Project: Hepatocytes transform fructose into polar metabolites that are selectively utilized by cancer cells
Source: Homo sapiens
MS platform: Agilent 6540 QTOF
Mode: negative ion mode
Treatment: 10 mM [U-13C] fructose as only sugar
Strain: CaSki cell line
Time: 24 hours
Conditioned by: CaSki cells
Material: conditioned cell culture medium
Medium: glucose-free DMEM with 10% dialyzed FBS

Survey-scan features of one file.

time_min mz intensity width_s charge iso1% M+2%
16.27 180.993 5.9e2 8 - - -
16.32 173.006 8.9e2 17 - - -
16.32 528.894 7.6e2 13 - - -
16.32 281.937 5.6e2 43 - - -
16.34 107.936 6.7e2 57 - - -
16.35 352.934 1.2e3 8 - - -
16.35 240.998 8.3e2 12 - - -
16.35 338.906 5.6e2 18 - - -
16.37 191.134 1.4e3 6 - - -
16.37 346.859 7.1e2 5 - - -
16.39 288.904 8.5e2 26 - - -
16.39 84.011 5.6e2 22 - - -
16.39 322.983 5.5e2 6 - - -
16.40 351.079 1.3e3 9 - - -
16.40 372.909 8.4e2 9 - - -
16.40 210.987 6.2e2 8 - - -
16.42 200.960 9.1e2 7 - - -
16.45 351.815 7.7e2 25 - - -
16.45 117.016 7.5e2 7 - - -
16.45 283.272 6.8e2 8 - - -
16.45 527.893 6.2e2 23 - - -
16.47 282.984 7.9e2 9 - - -
16.47 900.809 5.7e2 11 - - -
16.49 342.310 1.2e3 21 - - -
16.49 280.992 1.0e3 16 - - -
16.50 252.941 7.5e2 8 - - -
16.52 350.318 8.5e2 18 - - -
16.52 241.002 7.4e2 9 - - -
16.52 346.871 7.1e2 11 - - -
16.52 501.154 6.4e2 12 - - -
16.54 683.279 5.8e2 14 - - -
16.54 494.977 5.5e2 22 - - -
16.57 702.856 1.4e3 56 - - -
16.57 374.883 9.9e2 53 - - -
16.57 173.005 6.9e2 9 - - -
16.59 444.981 8.8e2 40 - - -
16.59 160.950 6.0e2 22 - - -
16.59 107.934 5.9e2 9 - - -
16.60 614.937 6.2e2 49 - - -
16.65 180.993 6.3e2 20 - - -
16.67 388.974 1.3e3 51 - - -
16.67 342.308 1.1e3 7 - - -
16.67 346.817 7.3e2 26 - - -
16.67 348.871 5.9e2 20 - - -
16.69 430.288 8.0e2 12 - - -
16.69 374.880 6.9e2 4 - - -
16.69 149.013 6.3e2 28 - - -
16.70 191.135 1.3e3 52 - - -
16.70 726.801 9.5e2 15 - - -
16.70 245.883 7.0e2 25 - - -
16.72 140.986 8.5e2 6 - - -
16.72 294.185 7.1e2 5 - - -
16.72 160.951 5.9e2 17 - - -
16.74 196.940 1.3e3 11 - - -
16.74 342.311 1.2e3 17 - - -
16.74 172.995 6.7e2 6 - - -
16.74 129.017 5.7e2 12 - - -
16.75 118.997 8.5e2 43 - - -
16.75 103.004 7.6e2 24 - - -
16.75 528.903 5.6e2 7 - - -
16.77 350.314 8.3e2 12 - - -
16.77 288.905 6.1e2 11 - - -
16.79 234.933 1.9e3 41 - - -
16.80 234.935 1.6e3 15 - - -
16.80 352.928 9.9e2 18 - - -
16.82 196.944 1.3e3 27 - - -
16.84 230.992 9.6e2 8 - - -
16.85 60.992 5.8e2 8 - - -
16.85 84.010 5.7e2 30 - - -
16.85 295.995 5.3e2 11 - - -
16.89 403.839 1.4e3 10 - - -
16.89 330.913 7.9e2 31 - - -
16.89 350.320 6.8e2 10 - - -
16.89 936.877 5.4e2 26 - - -
16.90 564.942 7.3e2 7 - - -
16.90 900.811 5.5e2 15 - - -
16.92 200.956 9.3e2 15 - - -
16.92 60.995 9.0e2 9 - - -
16.92 726.812 8.2e2 25 - - -
16.92 448.892 6.0e2 8 - - -
16.95 490.969 1.4e3 172 - - -
16.95 255.238 1.3e3 6 - - -
16.95 374.879 8.2e2 18 - - -
16.95 111.010 7.5e2 9 - - -
16.95 501.152 6.1e2 66 - - -
16.97 240.997 9.1e2 28 - - -
16.97 149.009 7.2e2 47 - - -
16.97 196.867 6.2e2 16 - - -
16.99 230.989 1.2e3 38 - - -
16.99 340.991 7.2e2 13 - - -
16.99 105.970 5.5e2 7 - - -
17.00 614.941 5.9e2 30 - - -
17.02 514.937 9.9e2 21 - - -
17.04 282.986 1.1e3 16 - - -
17.04 103.006 7.2e2 6 - - -
17.05 240.998 9.5e2 12 - - -
17.05 120.996 6.4e2 40 - - -
17.07 230.988 1.2e3 7 - - -
17.07 60.994 1.1e3 24 - - -
17.07 283.269 8.3e2 28 - - -
17.07 342.309 8.3e2 30 - - -
17.09 194.931 6.4e2 14 - - -
17.09 290.996 6.2e2 9 - - -
17.10 322.983 5.6e2 7 - - -
17.12 350.315 7.8e2 26 - - -
17.12 160.948 5.6e2 25 - - -
17.12 87.007 5.4e2 15 - - -
17.14 112.939 1.0e3 41 - - -
17.14 340.989 7.4e2 9 - - -
17.14 103.003 6.7e2 43 - - -
17.15 200.960 8.4e2 8 - - -
17.15 564.934 7.0e2 10 - - -
17.15 372.972 6.7e2 13 - - -
17.15 550.836 6.7e2 6 - - -
17.17 180.991 5.7e2 8 - - -
17.20 352.924 8.9e2 5 - - -
17.20 128.036 7.0e2 14 - - -
17.24 683.275 1.9e3 59 - - -
17.24 280.989 1.2e3 80 - - -
17.24 294.186 7.6e2 6 - - -
17.24 118.996 6.9e2 16 - - -
17.25 338.911 8.4e2 19 - - -
17.27 196.872 6.3e2 22 - - -
17.29 900.799 6.0e2 56 - - -
17.29 403.840 6.0e2 7 - - -
17.29 166.983 5.8e2 4 - - -
17.30 294.182 8.8e2 22 - - -
17.30 210.982 5.8e2 19 - - -
17.30 119.003 5.4e2 8 - - -
17.32 338.907 9.9e2 9 - - -
17.32 156.950 8.8e2 15 - - -
17.32 282.988 7.7e2 22 - - -
17.32 239.984 5.7e2 19 - - -
17.34 338.974 1.9e3 20 - - -
17.34 257.943 7.0e2 6 - - -
17.34 222.990 6.6e2 20 - - -
17.34 115.005 6.4e2 44 - - -
17.34 179.002 6.2e2 16 - - -
17.34 128.040 5.6e2 9 - - -
17.35 58.030 9.0e2 15 - - -
17.37 105.938 1.6e3 78 - - -
17.37 372.977 8.4e2 14 - - -
17.37 112.985 6.6e2 63 - - -
17.37 325.190 6.0e2 9 - - -
17.37 572.812 5.6e2 9 - - -
17.39 158.998 9.9e2 5 - - -
17.39 390.988 6.4e2 41 - - -
17.39 87.006 6.2e2 18 - - -
17.39 105.965 5.6e2 10 - - -
17.40 388.973 1.7e3 59 - - -
17.40 196.941 1.4e3 41 - - -
17.40 684.272 6.9e2 11 - - -
17.40 106.003 6.1e2 11 - - -
17.42 193.027 9.7e2 26 - - -
17.42 461.896 5.8e2 5 - - -
17.44 172.995 6.3e2 14 - - -
17.45 351.313 1.5e3 15 - - -
17.45 346.873 1.3e3 74 - - -
17.45 338.909 1.1e3 46 - - -
17.45 428.839 7.1e2 18 - - -
17.45 123.993 7.0e2 14 - - -
17.47 548.871 1.5e3 124 - - -
17.47 651.813 9.6e2 29 - - -
17.47 594.958 5.7e2 16 - - -
17.49 149.010 6.7e2 21 - - -
17.49 147.031 5.8e2 34 - - -
17.50 372.905 1.2e3 87 - - -
17.50 176.962 9.8e2 13 - - -
17.52 138.990 1.8e3 8 - - -
17.52 488.967 8.7e2 57 - - -
17.52 649.813 6.9e2 35 - - -
17.54 240.998 9.2e2 15 - - -
17.55 312.905 1.1e3 17 - - -
17.55 426.841 8.8e2 16 - - -
17.55 185.080 5.4e2 15 - - -
17.57 239.978 7.7e2 33 - - -
17.57 561.881 7.6e2 96 - - -
17.57 419.842 7.3e2 11 - - -
17.59 158.993 9.8e2 49 - - -
17.59 60.993 9.0e2 21 - - -
17.59 111.006 7.9e2 17 - - -
17.59 107.938 7.3e2 22 - - -
17.59 417.842 6.8e2 64 - - -
17.59 342.308 5.8e2 18 - - -
17.60 338.055 8.4e2 11 - - -
17.60 156.947 7.4e2 17 - - -
17.60 257.945 6.8e2 10 - - -
17.62 128.037 8.5e2 10 - - -
17.62 163.024 6.8e2 8 - - -
17.64 170.999 9.3e2 78 - - -
17.64 428.839 7.0e2 32 - - -
17.64 340.991 6.7e2 8 - - -
17.67 175.962 8.5e2 37 - - -
17.67 98.962 7.6e2 13 - - -
17.69 111.006 8.0e2 30 - - -
17.69 488.971 7.3e2 13 - - -
17.70 982.006 8.0e2 136 - - -
17.72 87.007 5.8e2 28 - - -
17.74 138.988 1.7e3 33 - - -
17.74 338.975 1.2e3 32 - - -
